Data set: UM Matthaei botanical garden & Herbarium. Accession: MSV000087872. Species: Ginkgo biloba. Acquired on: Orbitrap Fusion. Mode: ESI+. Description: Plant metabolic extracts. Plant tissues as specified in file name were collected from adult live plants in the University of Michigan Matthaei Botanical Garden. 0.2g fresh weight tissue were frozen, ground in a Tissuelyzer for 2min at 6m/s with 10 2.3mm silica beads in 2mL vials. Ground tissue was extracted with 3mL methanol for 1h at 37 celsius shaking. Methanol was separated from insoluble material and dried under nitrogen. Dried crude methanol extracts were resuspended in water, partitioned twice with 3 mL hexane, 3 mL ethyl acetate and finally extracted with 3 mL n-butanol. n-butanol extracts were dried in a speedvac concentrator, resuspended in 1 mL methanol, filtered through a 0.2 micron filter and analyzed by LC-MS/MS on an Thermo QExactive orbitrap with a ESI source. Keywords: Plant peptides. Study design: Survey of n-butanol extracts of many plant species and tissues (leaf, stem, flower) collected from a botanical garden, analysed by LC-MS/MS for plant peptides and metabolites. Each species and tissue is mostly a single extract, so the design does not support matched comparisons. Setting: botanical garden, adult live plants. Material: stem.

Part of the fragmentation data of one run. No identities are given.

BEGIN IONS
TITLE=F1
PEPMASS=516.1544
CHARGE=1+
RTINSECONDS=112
82.9263 12
174.0385 221
185.0419 113
203.0524 165
365.1051 999
END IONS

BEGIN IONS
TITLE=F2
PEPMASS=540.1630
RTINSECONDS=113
85.0288 174
97.0287 39
107.0667 28
127.0390 123
145.0494 130
182.0334 72
191.0384 214
198.0467 48
200.0434 218
207.0517 115
261.0266 33
272.0646 357
275.0033 39
279.0729 279
281.0700 759
288.0785 999
301.7822 35
362.0963 535
369.1041 816
381.0729 47
441.0910 57
455.1079 73
482.1584 32
END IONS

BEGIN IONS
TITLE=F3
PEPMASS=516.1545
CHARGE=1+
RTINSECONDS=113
90.9212 35
132.8924 29
174.0387 232
185.0421 93
203.0527 121
223.9776 29
335.3443 69
335.3838 73
365.1049 999
424.4308 39
END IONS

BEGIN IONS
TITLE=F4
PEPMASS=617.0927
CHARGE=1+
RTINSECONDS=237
73.0120 50
82.9348 71
153.0029 49
243.8163 51
252.0858 54
317.0656 60
335.3654 146
447.9954 59
515.6262 70
544.9952 65
561.1036 164
617.0907 999
END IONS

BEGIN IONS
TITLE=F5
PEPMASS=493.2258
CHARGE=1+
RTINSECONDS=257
70.9165 18
137.0599 54
188.2074 20
287.1271 26
347.0756 104
388.7589 22
409.0490 27
468.1218 21
468.1946 24
493.2257 999
END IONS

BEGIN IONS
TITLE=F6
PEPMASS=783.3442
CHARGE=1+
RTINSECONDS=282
263.8090 26
443.7857 30
454.1970 999
484.2099 79
569.6197 36
591.2806 583
621.2940 197
END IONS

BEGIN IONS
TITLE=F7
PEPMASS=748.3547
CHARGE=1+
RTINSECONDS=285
84.0337 50
138.0913 91
158.9982 66
204.1367 62
234.1734 73
237.1613 94
265.1548 158
279.1698 95
280.1777 529
333.1798 165
351.1367 60
452.1795 73
611.2683 461
628.0320 71
712.9437 64
730.3354 79
748.3531 999
END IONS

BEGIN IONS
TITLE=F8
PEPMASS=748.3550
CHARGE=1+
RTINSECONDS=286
52.0428 40
110.9455 45
118.8502 49
144.0254 50
206.1093 45
234.1731 66
235.1806 65
237.1238 147
237.1585 70
265.1548 199
279.1698 124
280.1778 524
333.1812 133
363.9591 48
464.7477 49
585.2985 89
599.5397 55
611.2741 417
690.2684 52
748.3539 999
END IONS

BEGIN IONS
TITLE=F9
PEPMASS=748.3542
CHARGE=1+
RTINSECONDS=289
97.1227 45
138.0909 74
204.1019 101
234.1726 94
237.1231 193
237.1592 98
265.1541 248
279.1701 164
280.1776 698
281.1854 99
333.1811 129
388.6677 71
564.3220 57
575.2493 65
585.2912 106
611.2703 647
748.3550 999
END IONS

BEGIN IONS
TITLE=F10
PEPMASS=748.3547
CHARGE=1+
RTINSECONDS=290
72.8956 55
91.8896 65
138.0915 129
213.9428 66
234.1718 99
237.1229 278
237.1596 69
265.1548 343
279.1703 201
280.1780 582
281.9271 78
284.6970 70
333.1818 146
335.3690 101
335.4027 105
406.0293 76
504.9794 71
585.2946 111
611.2726 693
746.3924 104
748.3555 999
END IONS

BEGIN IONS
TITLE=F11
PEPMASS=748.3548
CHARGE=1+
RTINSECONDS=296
68.0563 43
138.0918 66
234.1731 76
237.1235 186
237.1591 98
265.1549 126
279.1692 83
280.1780 640
333.1816 73
414.4650 54
431.9461 63
466.4622 55
585.2938 113
611.2699 513
720.3140 60
748.3542 999
END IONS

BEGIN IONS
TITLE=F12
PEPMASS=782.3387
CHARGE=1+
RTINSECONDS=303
56.9629 42
62.9402 41
109.8542 44
138.0912 91
165.1023 65
177.1021 134
223.1078 192
232.1384 52
258.0328 49
261.3179 48
268.1566 217
269.1638 53
271.1439 73
299.1385 301
313.1553 119
314.1621 999
315.1715 75
328.2521 49
367.1635 121
520.9490 51
619.2770 107
629.0943 53
645.2551 647
662.1324 54
764.3298 90
782.3392 933
END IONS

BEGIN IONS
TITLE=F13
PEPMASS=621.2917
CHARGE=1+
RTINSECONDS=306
63.9417 29
277.7990 35
409.1932 41
410.1953 91
436.0674 39
452.1801 213
453.1822 296
454.1877 526
482.1923 120
483.1942 193
484.1989 480
591.2742 350
621.2853 999
END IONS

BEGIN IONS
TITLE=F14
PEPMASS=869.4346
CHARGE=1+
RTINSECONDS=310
72.8945 39
145.0264 46
333.0809 58
361.4251 60
445.2033 427
447.1605 73
447.2201 999
512.8162 60
564.1349 53
670.6188 67
858.0107 56
END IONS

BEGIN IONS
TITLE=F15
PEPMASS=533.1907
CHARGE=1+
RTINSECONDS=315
60.0284 18
62.0573 19
82.9175 23
95.0855 22
148.0292 23
166.2061 21
201.0067 28
210.7787 27
231.0177 41
249.0278 181
267.0386 44
277.0187 26
291.0384 675
291.0716 36
305.1329 22
309.0497 40
335.4139 40
337.0388 24
373.1543 87
396.8594 24
473.0344 27
487.1849 999
533.1901 37
END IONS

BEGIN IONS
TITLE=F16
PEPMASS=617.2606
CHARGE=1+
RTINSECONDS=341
51.0729 23
65.9923 22
162.0554 29
223.0818 28
277.1467 29
382.2137 217
385.3504 26
426.2019 999
452.1767 37
456.2129 529
480.7185 35
587.2514 500
617.2603 853
END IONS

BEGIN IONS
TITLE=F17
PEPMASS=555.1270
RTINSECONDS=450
81.0338 13
81.0704 25
82.9290 12
83.0859 23
85.1015 12
90.0405 9
95.0858 28
97.1017 11
98.9844 36
109.0285 20
109.1012 31
123.1169 23
155.0103 525
184.7814 8
208.1384 10
239.2371 89
243.0262 12
299.0536 12
313.2732 579
317.0632 56
383.2772 12
393.2399 70
401.2890 39
478.0865 46
536.5052 17
537.2815 39
537.5055 104
555.1265 999
END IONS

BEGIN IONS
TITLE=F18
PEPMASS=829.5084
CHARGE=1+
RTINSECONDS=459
82.9128 33
87.9054 21
166.1768 29
184.0730 28
196.1429 26
232.8070 26
234.1163 24
290.1675 29
318.7269 26
330.1847 28
333.2012 41
386.3048 26
505.2616 27
519.2941 212
551.2812 175
649.5977 31
746.2534 36
829.5058 999
END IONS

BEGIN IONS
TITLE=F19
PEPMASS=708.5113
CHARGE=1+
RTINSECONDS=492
58.9752 25
89.0600 49
184.0739 27
202.1937 34
324.9865 33
371.4375 30
439.2022 97
448.2644 30
450.0419 31
475.2249 31
495.2657 999
525.7751 30
551.3283 969
601.2977 32
607.3905 998
663.4534 739
701.0498 35
END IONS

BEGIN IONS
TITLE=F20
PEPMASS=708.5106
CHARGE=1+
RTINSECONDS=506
57.0706 23
83.0067 26
89.9091 22
184.0735 27
234.9686 28
439.2022 102
495.2657 875
543.6817 27
551.3276 999
571.4556 32
607.3896 805
663.4525 532
END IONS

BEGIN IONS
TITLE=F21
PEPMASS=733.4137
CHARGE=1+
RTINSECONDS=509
82.9097 42
177.0426 40
207.1402 43
377.1781 51
453.1704 547
455.1862 374
471.1812 516
473.1971 999
494.1976 55
496.2159 53
565.2139 48
595.5376 55
END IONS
